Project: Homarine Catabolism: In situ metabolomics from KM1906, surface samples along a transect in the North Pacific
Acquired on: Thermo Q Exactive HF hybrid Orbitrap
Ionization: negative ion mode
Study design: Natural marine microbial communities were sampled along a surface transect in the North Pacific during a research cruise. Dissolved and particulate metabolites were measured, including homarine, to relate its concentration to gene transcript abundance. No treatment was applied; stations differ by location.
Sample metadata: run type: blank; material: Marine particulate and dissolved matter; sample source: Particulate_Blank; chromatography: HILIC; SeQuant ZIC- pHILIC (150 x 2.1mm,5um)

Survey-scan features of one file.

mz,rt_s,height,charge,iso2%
330.919,570,2.1e6,1,43
72.942,571,5.6e5,-,-
215.032,578,6.2e5,1,35
133.886,578,5.5e5,-,-
61.987,580,9.8e5,-,-
61.987,585,1.1e6,-,-
140.975,590,4.8e5,-,-
94.924,592,1.2e6,-,-
133.886,595,6.4e5,-,-
61.987,595,1.0e6,-,-
198.954,597,6.7e5,-,-
187.097,599,4.7e5,1,-
61.987,602,9.9e5,-,-
92.927,605,1.7e6,-,-
106.040,634,1.4e6,-,-
61.995,638,4.7e5,-,-
140.975,640,1.9e6,-,-
89.968,641,1.0e6,-,-
106.040,647,1.1e6,-,-
123.948,647,5.4e5,-,-
125.945,647,5.1e5,-,-
140.975,650,2.3e6,-,-
74.939,651,6.2e5,-,-
61.987,653,1.1e6,-,-
140.975,654,2.7e6,-,-
195.976,654,2.1e6,-,-
133.886,654,1.4e6,-,-
123.948,654,7.1e5,-,-
838.006,654,5.6e5,-,-
248.979,654,5.1e5,-,-
125.945,655,6.7e5,-,-
694.667,655,5.3e5,1,-
250.976,655,4.9e5,-,-
74.939,656,8.1e5,-,-
142.972,657,2.8e6,-,-
197.973,657,9.7e5,-,-
303.980,657,5.7e5,-,-
356.983,657,5.6e5,-,-
140.975,658,2.7e6,-,-
329.483,658,6.0e5,-,-
